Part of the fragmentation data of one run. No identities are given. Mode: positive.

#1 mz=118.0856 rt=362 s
#mass,I
91.0215,8
118.0862,100

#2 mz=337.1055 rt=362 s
#mass,I
202.0420,4
202.9595,9
202.9977,9
239.8895,8
252.9503,6
254.9928,10
276.9136,6
289.8776,10
291.7097,9
307.1430,13
311.1248,12
319.0471,7
319.2345,6
321.1583,9
325.8406,11
332.9276,5
335.2217,13
337.1081,100

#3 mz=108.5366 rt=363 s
#mass,I
87.0038,100
96.0067,27
98.0133,59

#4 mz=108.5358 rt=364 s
#mass,I
87.0014,70
96.0112,100
105.0124,44

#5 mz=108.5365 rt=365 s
#mass,I
87.0032,40
95.0104,22
96.0092,100

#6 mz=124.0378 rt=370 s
#mass,I
108.9553,5
124.0380,100

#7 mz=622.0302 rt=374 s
#mass,I
158.9632,9
229.9182,7
248.9763,8
283.1028,5
287.9470,11
288.9845,6
338.9849,6
339.2126,6
475.9964,10
480.0175,6
486.9728,7
488.8251,6
501.8356,6
540.0177,9
571.4504,7
584.9668,8
619.0291,7
622.0251,100

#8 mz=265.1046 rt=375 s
#mass,I
124.0082,9
124.0260,7
187.0716,8
188.0307,7
203.8845,13
204.1408,6
211.9243,8
218.9360,10
253.9475,5
265.1057,100

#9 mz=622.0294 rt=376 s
#mass,I
80.9516,6
262.9395,5
265.9367,9
269.9393,7
272.8806,8
311.2121,5
390.7856,8
411.9750,9
444.9568,7
478.0041,9
478.9383,6
483.3776,6
497.0115,5
526.8856,6
540.0059,12
558.0246,10
583.3581,7
622.0247,100

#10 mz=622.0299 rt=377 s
#mass,I
168.0049,10
189.1134,6
212.9163,8
254.8809,6
274.9356,6
281.9408,5
296.9408,6
329.9562,11
331.9533,7
371.9665,5
411.9945,6
453.8557,5
475.9932,7
477.9865,14
482.3903,5
540.0037,8
557.4554,6
622.0309,100

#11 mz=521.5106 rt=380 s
#mass,I
135.0030,17
185.9555,11
255.1338,12
287.0074,12
341.9658,15
363.9543,13
377.9607,17
395.4875,21
451.4866,27
479.9722,12
498.2021,13
498.4987,32
498.9846,31
499.1920,14
506.2247,19
507.5008,100
509.4127,15
519.0065,19

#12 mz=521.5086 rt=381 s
#mass,I
80.9514,15
90.9753,11
158.9673,14
256.9918,12
380.8733,12
395.9847,17
402.9303,15
404.7762,13
425.8531,15
472.9310,13
483.0021,16
498.4908,74
507.4977,100
508.4901,12
509.9912,19
516.4095,17
518.9606,12
519.3135,13

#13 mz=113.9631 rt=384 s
#mass,I
90.9497,69
100.9360,49
108.9549,38
113.9615,100

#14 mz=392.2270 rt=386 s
#mass,I
113.0422,14
113.0590,100
147.9460,11
149.0215,25
169.0460,8
173.1588,8
201.1017,10
228.9479,10
236.0018,16
244.9918,9
272.9063,9
304.1859,8
324.9223,8
330.9238,8
346.9577,10
349.0313,8
351.0188,19
381.9340,9

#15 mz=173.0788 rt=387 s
#mass,I
90.0534,12
108.9845,7
131.9305,24
132.0037,11
132.9302,4
132.9890,7
133.9293,6
142.0626,11
144.0942,7
150.0130,50
150.8997,7
155.1072,7
167.9502,8
173.0783,100

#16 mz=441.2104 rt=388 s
#mass,I
140.1623,11
175.0149,11
191.1469,9
244.9023,15
328.8798,16
328.9843,12
345.0876,14
360.0268,12
387.2354,10
388.8418,11
396.0554,9
397.9441,10
398.8385,15
398.9642,13
399.9633,10
421.1484,10
438.2457,13
441.2128,100

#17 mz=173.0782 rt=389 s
#mass,I
84.9616,18
104.0080,9
131.9310,16
132.9251,13
149.9393,12
150.0135,88
150.9038,14
154.0034,10
155.9754,7
166.0020,22
167.9498,14
168.9095,14
173.0775,100

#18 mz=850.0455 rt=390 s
#mass,I
212.9167,4
299.9417,3
319.9325,4
348.9677,3
443.0457,4
451.9532,4
453.1625,4
471.9601,5
543.9537,4
583.9603,5
584.9540,4
654.8109,4
655.9917,4
675.9753,9
807.9103,9
808.0005,100
809.0101,22
850.0496,33

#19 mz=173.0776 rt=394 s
#mass,I
88.0157,6
104.0096,9
108.9123,5
114.0934,8
131.9307,25
143.0820,6
149.9374,8
150.0147,41
151.9411,11
173.0792,100

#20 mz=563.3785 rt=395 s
#mass,I
230.9636,3
265.9653,3
287.9735,3
299.0815,4
315.9623,5
338.9832,3
370.9617,3
405.4766,4
432.9291,3
454.9483,4
464.7890,4
486.8929,4
500.7993,4
501.0598,3
507.9907,3
509.9981,4
561.3527,3
563.3789,100

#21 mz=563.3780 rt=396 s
#mass,I
100.9926,2
126.8434,3
168.9809,2
178.0479,2
352.8040,2
360.8675,2
383.1510,2
426.8218,3
455.8132,3
461.2321,2
473.8979,3
503.4861,2
506.3359,2
519.0217,2
520.1328,2
528.4925,2
558.8155,2
563.3757,100

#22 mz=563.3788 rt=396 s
#mass,I
203.0003,3
230.9608,4
324.8851,3
381.2036,3
399.8348,4
430.1298,4
435.9355,4
452.9107,3
468.8971,3
476.9736,3
486.8725,3
503.7072,3
519.8674,4
528.5044,3
533.4416,3
538.8988,3
561.5431,4
563.3768,100

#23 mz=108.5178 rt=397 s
#mass,I
86.0260,35
87.0040,34
95.0110,61
96.0088,100
98.0148,72

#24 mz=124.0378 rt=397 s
#mass,I
108.5377,10
114.2605,5
124.0397,100

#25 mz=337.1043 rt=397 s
#mass,I
136.0104,11
183.0148,10
191.0519,12
197.0451,12
222.9914,12
237.9662,10
241.9608,12
244.1509,14
252.9028,13
265.8951,15
281.0024,11
288.8929,11
293.8358,10
306.9222,16
335.1367,11
335.1870,18
335.2253,36
337.1048,100

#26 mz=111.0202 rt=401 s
#mass,I
77.9989,12
87.0061,100
88.0236,8
96.0093,30
97.0103,26
98.0072,11
98.9159,6
99.0142,30
100.0101,11
105.0018,9
105.0145,12
106.0078,10
107.0129,11
107.1179,6
107.1441,7
109.0183,8
109.0356,5

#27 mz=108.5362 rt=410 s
#mass,I
87.0040,54
96.0096,100
97.0297,60
106.0194,54

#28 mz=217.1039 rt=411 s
#mass,I
123.0813,11
141.0680,4
151.9384,7
169.9363,9
173.0811,7
174.9531,7
181.0349,7
192.9956,5
217.1045,100

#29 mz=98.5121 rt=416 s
#mass,I
87.0054,12
89.3323,4
96.5079,13
98.5131,100

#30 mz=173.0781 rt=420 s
#mass,I
90.9033,7
116.0552,7
122.0184,15
125.9844,7
145.9917,6
148.9749,8
150.0136,47
154.9681,6
155.1458,5
168.0239,8
173.0769,100

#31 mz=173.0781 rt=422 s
#mass,I
97.0633,9
126.9721,8
130.9607,10
131.9260,6
131.9986,23
132.8902,13
149.9400,23
150.0141,98
151.9603,7
161.0227,18
169.0591,8
173.0791,100

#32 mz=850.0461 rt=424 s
#mass,I
125.9899,3
212.1128,4
266.9271,4
299.9318,5
337.1751,3
343.1524,3
451.9517,4
471.9827,4
522.2729,3
563.9711,8
567.8762,3
675.9725,7
727.7242,3
735.8806,3
750.7637,3
808.0019,100
809.0027,21
850.0484,30

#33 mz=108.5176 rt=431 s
#mass,I
87.0058,100
90.9492,27
96.0063,32
105.0100,45

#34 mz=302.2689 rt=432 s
#mass,I
107.0668,33
116.0734,27
122.0751,29
132.9548,33
141.0928,24
166.9686,28
190.0901,32
211.1267,32
214.9225,27
225.2439,32
241.2135,36
242.2518,100
245.9512,31
259.1001,31
263.2336,38
267.9890,26
284.2503,26
292.9030,47

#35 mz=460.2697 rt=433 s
#mass,I
117.0727,4
119.0848,100
120.0867,10
129.0500,4
133.1035,6
135.0802,21
136.0834,7
139.0372,5
144.0219,5
147.0632,10
205.0216,5
281.1362,11
291.8920,5
296.2038,5
415.2095,66
416.1927,6
416.2255,6
460.2726,33

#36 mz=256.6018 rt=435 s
#mass,I
107.0842,31
116.9842,29
135.0822,100
136.0883,26
142.0498,17
143.0043,15
169.9207,18
178.0574,41
180.0458,22
199.0641,17
200.9830,22
207.0400,19
214.0730,15
226.0390,19
227.0885,15
236.0896,21
245.0961,50
254.1036,96

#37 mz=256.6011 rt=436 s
#mass,I
122.9575,12
130.9694,13
135.0808,100
136.0864,20
141.0407,12
156.0509,17
158.9825,12
169.0517,19
187.0834,12
199.0728,18
221.0348,14
222.9924,12
236.0903,24
245.0691,17
245.0931,26
250.9422,14
252.1204,12
254.1042,15

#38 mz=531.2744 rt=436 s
#mass,I
113.8736,4
118.0887,8
119.0850,100
120.0905,7
129.0410,4
133.0659,20
145.1002,5
163.0414,3
222.0949,4
237.1671,4
243.1042,9
263.1294,7
307.1192,7
397.2010,12
411.1752,5
437.1895,8
489.1335,6
531.2751,33

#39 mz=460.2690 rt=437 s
#mass,I
119.0856,54
133.0652,10
135.0792,28
226.9550,9
231.1140,11
261.1053,11
267.0942,9
280.9448,11
281.1368,23
287.9765,13
342.9967,9
364.8888,10
382.9550,10
415.2143,100
416.2182,22
428.4940,10
443.0657,12
460.2716,82

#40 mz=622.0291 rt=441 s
#mass,I
132.9846,6
219.9440,5
245.9364,5
247.9454,5
252.9334,8
274.9348,5
287.9332,5
288.9743,6
311.1534,8
358.9031,8
368.4240,5
413.9726,6
429.0026,7
438.2001,7
457.9692,6
540.0049,7
619.3990,15
622.0317,100

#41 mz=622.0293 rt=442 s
#mass,I
107.9668,6
136.0059,7
224.8623,6
268.8755,6
309.9763,6
310.0099,6
311.0333,6
349.9906,8
432.9731,6
455.9784,14
476.9920,9
494.8327,6
517.0300,6
540.0081,7
558.0232,8
588.6763,7
589.0702,9
622.0251,100

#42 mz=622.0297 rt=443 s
#mass,I
120.9904,5
179.0109,5
204.9733,12
244.9178,5
245.9387,10
246.9199,10
253.8758,5
376.9011,7
390.8120,9
411.9881,6
437.1885,11
438.2299,7
458.9929,6
488.9354,6
510.9420,7
557.9777,7
574.3939,8
622.0341,100

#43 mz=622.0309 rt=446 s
#mass,I
82.9500,4
168.9462,5
232.9958,6
243.0378,6
267.9374,7
281.9861,5
290.8343,5
309.9597,11
368.9214,5
393.9763,7
396.9940,6
432.8475,5
477.9747,10
485.7695,7
490.5996,5
598.4657,6
620.1127,5
622.0291,100

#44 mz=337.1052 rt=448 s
#mass,I
103.0754,7
124.1171,7
149.0136,10
149.1309,7
193.0757,7
198.9625,9
202.9259,6
224.9553,6
225.0138,8
241.1902,6
246.9141,8
266.8593,7
284.8859,8
285.9384,9
300.9613,9
312.9936,8
335.2251,6
337.1031,100

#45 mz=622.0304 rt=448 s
#mass,I
92.1269,10
153.1468,8
227.9886,6
242.9240,8
287.9449,7
290.9240,6
316.9365,8
392.9879,7
404.3505,11
406.2651,8
433.9861,8
436.8854,7
477.9927,6
495.4169,7
539.9982,9
547.9617,6
620.0279,8
622.0286,100

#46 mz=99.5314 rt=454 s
#mass,I
80.9302,19
87.0024,74
88.0066,76
88.0255,64
90.9481,36
92.0910,15
97.0083,100
97.0296,29

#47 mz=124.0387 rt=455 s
#mass,I
80.0477,7
84.9573,8
100.0354,11
124.0410,100

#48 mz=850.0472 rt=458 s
#mass,I
159.0945,4
219.1172,5
245.9031,4
245.9358,5
256.9702,5
385.6964,5
431.9438,7
543.9587,8
563.9672,5
608.7894,5
633.1132,5
635.9581,6
675.9682,9
804.0759,5
807.9984,100
809.0027,12
809.9942,7
850.0455,47

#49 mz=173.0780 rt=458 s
#mass,I
82.0077,10
122.0197,8
131.9298,12
131.9799,7
132.0045,8
140.0289,5
140.9509,10
150.0121,75
151.9355,9
152.9731,10
154.9688,6
167.0213,8
173.0783,100

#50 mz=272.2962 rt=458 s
#mass,I
134.9931,11
174.9845,5
194.9825,7
210.9796,7
226.9615,5
236.1977,7
242.9460,3
254.2857,6
266.0348,4
267.8851,4
272.2957,100

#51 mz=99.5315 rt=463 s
#mass,I
88.0238,41
90.9461,19
95.9833,64
96.0098,100
97.0087,56
97.0360,92

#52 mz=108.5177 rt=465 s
#mass,I
78.0011,34
87.0027,36
96.0096,100
98.0122,16

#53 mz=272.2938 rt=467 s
#mass,I
124.1192,5
157.0090,3
174.1457,3
184.8867,4
191.0068,5
213.9765,5
214.9138,4
230.8861,4
231.1683,4
249.0024,14
254.2756,5
270.0605,4
272.2973,100

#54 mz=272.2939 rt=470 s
#mass,I
80.9476,3
100.9893,4
118.9906,3
134.0068,5
142.9420,4
171.1122,5
178.0177,4
183.8909,3
191.1823,4
196.9670,4
214.8622,4
220.8795,3
232.9194,2
237.1868,3
247.9672,3
248.0212,3
272.2949,100

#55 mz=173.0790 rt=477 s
#mass,I
102.9701,7
108.9129,10
122.0183,6
131.9998,8
133.9604,14
143.9955,17
147.0341,9
148.9829,12
149.9387,25
150.0166,84
151.0194,7
151.9397,27
153.8359,8
153.9542,7
154.9639,11
159.9952,13
167.9509,23
173.0789,100

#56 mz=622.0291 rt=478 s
#mass,I
134.9956,7
184.9647,7
203.9633,6
241.9441,8
250.9027,7
267.9370,10
281.9574,7
347.8509,6
393.9638,6
402.2850,8
415.9731,10
430.9639,7
477.9882,7
486.9536,6
539.1255,7
558.0135,10
600.5082,9
622.0282,100

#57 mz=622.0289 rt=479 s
#mass,I
288.9314,6
321.2452,7
331.9452,7
337.1036,5
350.9556,10
415.9720,5
417.8506,5
429.8274,6
458.9923,5
475.9929,7
498.9993,5
513.9338,8
526.8206,10
540.0003,10
555.7619,7
558.0142,8
571.3661,7
622.0316,100

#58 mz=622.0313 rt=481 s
#mass,I
186.9613,6
202.9948,8
251.0420,7
267.0159,7
325.2692,10
373.9681,8
379.9098,6
393.9669,17
414.9128,8
444.9026,7
470.3079,6
475.9832,6
476.9963,10
478.7940,7
493.4285,8
540.0126,9
619.3604,9
622.0254,100

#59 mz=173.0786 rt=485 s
#mass,I
86.0179,10
113.9397,18
121.0188,11
125.9659,12
128.0652,13
128.9888,9
130.0395,9
132.0022,42
132.8996,8
144.9997,11
149.9428,25
150.0146,100
150.9391,9
151.9414,8
167.9520,10
169.9480,12
173.0768,84

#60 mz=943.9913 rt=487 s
#mass,I
120.0842,11
129.0862,9
376.8773,9
474.2282,10
519.2820,9
535.8539,9
546.6597,11
590.0341,13
684.8354,9
696.9625,8
760.4644,8
788.4451,10
808.6194,8
813.7333,8
823.4838,10
843.2634,13
876.8410,8
943.9863,100

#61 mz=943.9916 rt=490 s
#mass,I
86.0993,13
99.0038,9
330.9143,6
348.2047,6
355.1986,7
406.8064,6
439.9796,6
482.7583,6
528.8273,7
611.9164,12
621.5452,9
661.0518,7
752.0334,6
812.2635,8
846.9165,8
858.4136,6
924.2556,6
943.9855,100

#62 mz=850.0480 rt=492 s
#mass,I
232.9109,5
245.9362,4
247.9356,4
289.0211,4
295.0124,4
340.9578,4
370.8055,3
416.9019,5
563.6330,4
675.9851,12
693.9979,11
771.0070,4
807.8966,5
808.0016,100
808.9999,11
810.0065,5
811.0157,4
850.0482,32

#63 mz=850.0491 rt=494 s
#mass,I
156.9821,4
330.9587,4
339.9586,4
370.0219,4
394.8660,4
452.1055,4
523.9484,4
543.9590,7
628.6898,4
635.9673,5
655.9705,4
675.9653,6
675.9985,11
732.6499,4
807.9278,5
808.0037,100
809.0034,22
850.0483,51

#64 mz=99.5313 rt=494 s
#mass,I
87.0059,85
97.0107,100
98.0036,24

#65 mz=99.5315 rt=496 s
#mass,I
88.0045,11
90.9485,9
96.0094,53
97.0101,100
98.0082,11

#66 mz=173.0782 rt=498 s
#mass,I
119.9608,6
131.9303,10
132.0021,18
133.9346,7
145.9918,10
147.9676,6
148.9735,9
149.9355,5
149.9616,11
150.0132,38
153.9532,5
153.9787,9
155.9762,9
159.1417,12
166.9508,9
173.0792,100

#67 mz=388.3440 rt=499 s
#mass,I
80.9489,4
129.0918,100
130.0937,14
133.9338,4
148.9316,4
149.0185,4
163.1185,6
248.9680,4
259.8936,5
267.2552,4
322.8743,4
357.8993,4
365.9402,6
368.0924,5
375.9673,4
380.9588,5
385.7808,5
388.3411,78

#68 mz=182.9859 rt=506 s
#mass,I
96.9739,12
97.1038,12
97.9691,10
113.9650,11
116.9746,8
126.9675,13
137.0173,14
141.9594,58
143.9595,21
144.9834,15
151.9865,9
155.9888,14
158.9644,9
159.9683,100
161.9721,28
163.9882,9
177.9584,12
178.9892,16

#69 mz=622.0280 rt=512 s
#mass,I
177.0003,7
198.9459,6
236.9344,9
272.0969,6
285.9541,7
329.7922,7
350.0418,7
370.9236,6
436.8522,6
496.8073,7
498.9878,7
516.4507,6
540.0063,10
573.3542,8
590.0817,7
619.3642,18
619.4056,6
622.0277,100

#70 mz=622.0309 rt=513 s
#mass,I
246.8573,4
266.9317,4
311.9268,5
354.9710,4
367.2672,4
375.9169,4
379.9445,7
393.9697,7
422.9057,4
423.0471,4
424.9001,4
428.8215,4
455.9682,4
511.7315,4
542.2827,5
619.2971,5
619.3652,21
622.0298,100

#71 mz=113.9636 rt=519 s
#mass,I
90.0010,33
90.9447,32
102.0110,50
105.9782,36
107.9989,42
113.9631,100

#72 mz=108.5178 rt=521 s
#mass,I
85.0086,42
86.0070,96
87.0052,91
94.0214,53
96.0105,100
97.0088,69
100.0236,47
103.9941,20
106.0097,51

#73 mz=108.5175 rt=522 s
#mass,I
87.0066,48
95.0110,34
96.0102,85
97.0093,42
98.0145,65
105.0159,100
106.0125,23

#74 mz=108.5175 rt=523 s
#mass,I
87.0039,100
88.0053,39
104.8878,31

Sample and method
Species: Mus musculus
Mass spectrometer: maXis
Study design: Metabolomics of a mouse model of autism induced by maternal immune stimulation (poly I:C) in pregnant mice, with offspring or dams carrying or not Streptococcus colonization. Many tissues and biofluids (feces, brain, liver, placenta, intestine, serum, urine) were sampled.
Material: urine
Treatment: saline, no Streptococcus
Dataset: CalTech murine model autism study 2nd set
